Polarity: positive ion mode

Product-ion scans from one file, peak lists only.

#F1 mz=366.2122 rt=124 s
272.0837|30%
366.2122|100%

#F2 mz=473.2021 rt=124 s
312.0337|93%
313.0321|16%
455.1543|69%
456.1571|20%
473.2021|100%

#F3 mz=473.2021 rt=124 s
79.0217|100%
207.1381|42%

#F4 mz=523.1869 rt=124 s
523.1859|100%

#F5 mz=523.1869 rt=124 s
79.0217|100%
92.0285|54%

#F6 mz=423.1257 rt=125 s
423.1257|100%

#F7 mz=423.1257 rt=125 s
423.1277|100%

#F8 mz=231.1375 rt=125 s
229.1403|22%
231.1375|100%

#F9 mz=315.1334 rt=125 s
229.1403|22%
231.1375|100%
232.1406|24%
315.1334|76%

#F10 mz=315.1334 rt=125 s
92.0272|22%
211.0861|29%
239.0812|30%
283.1067|100%

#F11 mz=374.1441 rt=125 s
91.0542|100%
127.0385|56%
225.8855|95%
313.8832|80%

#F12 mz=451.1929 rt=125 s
451.1928|100%

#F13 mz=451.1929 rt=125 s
451.1924|100%

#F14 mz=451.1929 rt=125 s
451.1928|100%

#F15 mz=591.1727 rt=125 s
229.1403|22%
231.1375|100%
232.1406|24%
374.1441|75%
489.2141|44%
560.1360|61%
561.1411|28%
591.1728|68%

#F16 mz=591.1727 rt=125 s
92.0274|100%
513.1624|85%

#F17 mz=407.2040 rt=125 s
92.0282|21%
171.1130|66%
190.0866|23%
305.1508|42%
322.1757|100%

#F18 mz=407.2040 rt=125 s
56.0503|26%
171.1129|70%
190.0869|48%
305.1501|78%
322.1765|100%

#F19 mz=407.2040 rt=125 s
98.9844|61%
171.1124|73%
322.1762|100%

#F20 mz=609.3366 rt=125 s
198.1602|14%
407.2040|100%
408.2069|20%
609.3365|19%

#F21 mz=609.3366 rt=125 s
114.0550|48%
156.0774|45%
609.3375|100%

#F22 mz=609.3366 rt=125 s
156.0769|59%
609.3338|100%

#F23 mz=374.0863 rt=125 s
374.0864|100%

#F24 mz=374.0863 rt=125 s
70.0657|100%
92.0256|66%
225.8854|68%
313.8831|74%

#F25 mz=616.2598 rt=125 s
616.2603|100%

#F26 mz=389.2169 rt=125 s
389.2169|100%

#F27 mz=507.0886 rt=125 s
327.1702|100%
328.1733|21%
468.0812|17%
469.0827|4%
507.0886|18%

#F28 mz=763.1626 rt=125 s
763.1637|100%

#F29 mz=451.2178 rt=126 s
176.0087|100%
177.0063|19%
183.9948|7%
191.9775|15%
204.0002|13%
219.0100|17%
219.9725|16%
221.0056|9%
223.9435|10%
240.9874|78%
242.9830|7%
247.0048|12%
256.9597|66%
273.9625|32%
275.9582|9%
282.0140|7%
301.9575|87%
302.9597|8%
303.9525|8%
319.0014|48%
320.9968|7%
442.2438|8%

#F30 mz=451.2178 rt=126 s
167.1066|100%

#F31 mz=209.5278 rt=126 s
162.9730|5%
167.0125|2%
176.0084|100%
177.0061|18%
178.0045|4%
178.9453|4%
179.0167|3%
183.9945|6%
184.9937|2%
191.9773|17%
195.0874|2%
195.9483|5%
203.9999|16%

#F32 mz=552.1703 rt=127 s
248.0889|38%
315.1795|59%
387.1091|49%
552.1703|100%

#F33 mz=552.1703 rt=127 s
92.0276|74%
121.0282|100%
124.0392|59%

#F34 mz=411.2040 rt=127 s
79.0217|57%
93.0701|45%
107.0856|84%
135.1168|100%
153.1271|39%

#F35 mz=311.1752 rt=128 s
311.1378|1%
311.1752|100%
311.2127|1%

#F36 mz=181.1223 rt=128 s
181.1223|100%

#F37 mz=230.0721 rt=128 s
230.0721|100%

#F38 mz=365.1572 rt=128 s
230.0721|21%
343.1749|14%
356.2066|5%
360.2019|15%
365.1572|100%

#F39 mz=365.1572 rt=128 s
92.0285|4%
365.1570|100%

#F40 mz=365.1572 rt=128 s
365.1570|100%

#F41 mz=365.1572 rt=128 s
92.0272|15%
365.1570|100%

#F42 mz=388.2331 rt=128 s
92.0274|39%
181.1223|100%

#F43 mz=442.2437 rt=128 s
70.0657|50%
109.1013|21%
130.0861|7%
442.2431|100%

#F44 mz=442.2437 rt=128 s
70.0657|45%
109.1014|17%
130.0862|5%
442.2433|100%

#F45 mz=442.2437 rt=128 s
70.0657|51%
92.0279|8%
109.1014|19%
442.2435|100%

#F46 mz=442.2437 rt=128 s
70.0657|50%
109.1012|20%
442.2439|100%

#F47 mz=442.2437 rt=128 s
70.0657|43%
92.0289|20%
109.1012|19%
442.2433|100%

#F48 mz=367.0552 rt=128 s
134.9784|83%
152.9893|100%

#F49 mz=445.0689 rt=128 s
383.0272|65%
428.0250|63%
445.0689|100%

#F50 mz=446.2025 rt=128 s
446.2025|100%

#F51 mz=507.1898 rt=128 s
446.2025|52%
447.2017|12%
451.1577|22%
503.1913|50%
504.1944|18%
507.1898|100%

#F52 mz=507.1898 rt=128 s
79.0217|100%
92.0303|9%
393.1541|14%
429.1737|17%

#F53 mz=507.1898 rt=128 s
79.0217|100%
429.1761|13%

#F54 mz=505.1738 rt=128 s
357.0701|23%
358.0652|18%
444.1862|44%
445.1887|11%
449.1414|15%
505.1738|100%

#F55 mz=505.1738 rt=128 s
79.0217|100%
92.0272|7%
427.1605|11%

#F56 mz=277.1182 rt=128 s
129.0659|36%
131.0492|100%

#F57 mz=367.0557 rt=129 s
289.0412|16%
301.0200|7%
303.0247|11%
305.0140|8%
330.0679|19%
346.0400|13%
350.0131|8%
367.0557|100%

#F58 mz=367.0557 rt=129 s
56.9655|26%
70.9811|19%
88.9913|16%
134.9783|25%
152.9894|44%
167.0048|16%
171.0001|10%
185.0487|11%
203.0593|38%
221.0698|15%
229.0380|26%
247.0487|100%
263.0632|11%
289.0415|85%
307.0522|78%

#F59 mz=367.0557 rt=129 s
56.9654|21%
92.0296|20%
134.9787|26%
152.9893|37%
167.0051|22%
203.0595|38%
229.0386|35%
247.0490|100%
289.0410|53%
307.0525|67%

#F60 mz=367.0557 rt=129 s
56.9655|21%
70.9810|22%
134.9790|25%
152.9896|33%
167.0054|24%
203.0595|35%
221.0697|21%
229.0377|31%
247.0488|100%
289.0415|81%
307.0526|66%
